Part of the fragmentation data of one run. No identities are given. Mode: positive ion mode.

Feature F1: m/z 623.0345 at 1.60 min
#m/z, intensità
623.031, 100
540.002, 66
558.025, 37
227.036, 35
159.094, 31
154.064, 27
470.222, 25
476.012, 25
205.096, 23
296.007, 22
455.985, 21
364.991, 21
405.974, 21
318.858, 20
146.056, 19
168.953, 19
381.008, 19
541.006, 19
398.193, 19
455.234, 19
186.959, 19
188.064, 19
393.984, 19
429.015, 19
540.086, 18
288.092, 17
398.118, 17
477.978, 17

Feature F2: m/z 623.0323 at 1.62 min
#m/z, intensità
623.031, 100
540.014, 62
205.087, 53
188.067, 50
228.083, 40
455.983, 37
468.895, 35
492.256, 34
380.127, 33
249.066, 32
415.962, 32
181.067, 31
334.025, 30
621.302, 30
341.023, 29
475.988, 29
520.889, 29
204.973, 29
268.127, 29
311.939, 29
480.851, 27
558.020, 27
511.359, 27
611.077, 26
326.195, 25
321.148, 24
357.168, 24
513.263, 23

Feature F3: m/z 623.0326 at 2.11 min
#m/z, intensità
623.035, 100
540.007, 64
201.008, 35
477.980, 32
331.950, 31
366.869, 30
541.001, 26
498.969, 26
318.986, 25
479.831, 25
260.016, 24
436.056, 24
453.090, 24
448.274, 23
311.938, 22
454.237, 22
353.948, 22
381.143, 22
427.201, 22
431.064, 22
134.030, 21
342.176, 20
382.165, 20
174.055, 20
476.987, 20
248.967, 19
480.001, 19
415.989, 19

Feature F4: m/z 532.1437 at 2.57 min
#m/z, intensità
112.050, 100
127.046, 28
113.054, 24
189.082, 17
247.120, 14
129.105, 14
147.073, 14
113.073, 14
280.899, 14
387.664, 13
102.109, 13
323.075, 13
404.493, 12
179.008, 12
246.115, 11
363.079, 11
156.079, 11
178.089, 11
397.202, 11
136.068, 11
516.239, 11
114.054, 11
208.075, 11
231.101, 11
264.901, 10
207.074, 10
174.050, 9
327.176, 9

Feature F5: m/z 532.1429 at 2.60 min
#m/z, intensità
112.050, 100
113.048, 11
207.074, 11
214.912, 11
425.854, 10
436.197, 9
129.097, 9
304.144, 9
334.116, 8
383.919, 8
186.084, 8
145.046, 8
156.101, 8
290.048, 8
136.054, 8
62.014, 7
147.107, 7
216.092, 7
110.071, 7
189.086, 7
216.059, 7
228.254, 7
113.069, 7
247.145, 7
354.179, 7
367.120, 6
127.048, 6
181.096, 6

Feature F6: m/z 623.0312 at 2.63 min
#m/z, intensità
623.034, 100
540.010, 54
152.055, 53
464.257, 47
508.271, 45
471.248, 45
434.219, 43
171.115, 38
176.149, 38
245.934, 35
204.086, 35
591.975, 34
129.103, 32
525.067, 32
261.116, 32
524.780, 31
154.047, 31
307.084, 31
173.071, 30
270.143, 30
382.157, 30
524.060, 30
174.034, 29
415.158, 29
580.251, 29
171.078, 28
364.137, 28
137.064, 28

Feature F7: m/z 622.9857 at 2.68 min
#m/z, intensità
496.239, 100
286.137, 81
226.121, 77
144.064, 64
336.165, 55
534.125, 55
168.065, 55
548.169, 54
618.362, 53
136.060, 52
224.095, 52
459.170, 52
429.975, 50
546.207, 50
112.048, 46
527.260, 45
578.276, 45
370.071, 44
297.156, 43
427.284, 43
439.930, 43
574.129, 43
466.234, 42
469.872, 42
189.091, 41
350.065, 41
361.963, 40
204.089, 40

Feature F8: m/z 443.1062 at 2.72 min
#m/z, intensità
152.055, 100
136.061, 55
216.081, 28
112.047, 20
153.057, 14
428.710, 11
335.199, 10
192.984, 10
233.109, 10
412.092, 10
97.939, 9
57.946, 9
317.114, 9
313.161, 8
129.099, 8
213.124, 8
328.169, 8
204.140, 8
227.141, 8
243.993, 8
354.198, 8
410.702, 8
298.114, 8
368.092, 8
245.121, 8
277.153, 8
425.657, 8
173.089, 7

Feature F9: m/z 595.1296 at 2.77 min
#m/z, intensità
152.055, 100
136.060, 54
216.085, 26
112.049, 21
218.086, 16
129.071, 12
229.158, 11
195.074, 10
428.212, 10
323.107, 10
161.065, 9
345.035, 9
370.143, 9
447.268, 9
213.115, 9
443.195, 9
474.111, 9
497.079, 9
234.084, 9
162.073, 9
186.073, 9
491.532, 9
153.057, 9
224.143, 9
357.154, 8
113.050, 8
443.141, 8
147.076, 8

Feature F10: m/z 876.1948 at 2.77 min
#m/z, intensità
152.057, 100
305.049, 42
207.075, 30
161.057, 22
112.046, 19
631.056, 14
163.156, 13
720.422, 13
362.094, 13
139.059, 12
500.204, 12
410.013, 12
539.000, 12
186.071, 12
483.051, 12
161.015, 11
126.067, 11
192.073, 11
357.141, 11
414.194, 11
412.048, 10
168.065, 10
153.061, 10
225.082, 10
277.046, 10
707.166, 10
828.083, 10
162.056, 10

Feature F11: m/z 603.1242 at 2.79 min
#m/z, intensità
152.055, 100
136.060, 52
412.220, 41
189.084, 34
233.084, 25
521.754, 22
126.058, 20
317.244, 18
276.115, 17
228.103, 17
185.088, 16
329.140, 15
192.076, 15
471.704, 15
324.140, 14
329.188, 14
341.165, 14
413.226, 14
555.687, 14
148.109, 14
232.076, 14
468.696, 14
204.084, 14
242.109, 14
260.118, 14
305.044, 13
412.181, 13
216.088, 13

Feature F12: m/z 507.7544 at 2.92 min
#m/z, intensità
286.137, 100
440.217, 55
195.086, 54
383.190, 50
116.071, 31
171.074, 25
268.125, 24
407.721, 24
183.073, 23
336.657, 22
438.233, 22
384.195, 21
173.090, 20
441.215, 19
178.054, 19
155.082, 18
192.084, 18
421.707, 18
213.118, 18
366.164, 18
127.086, 17
152.052, 16
351.166, 16
384.259, 16
174.100, 16
250.136, 15
296.128, 15
442.220, 15

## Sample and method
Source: Homo sapiens
Instrument: maXis
Sample: material: cystic fibrosis sputum; dose: pH 5.5; treatment: culture in medium at set pH; clinical group: cystic fibrosis
Study: WinCF pH Experiment Dec 2015
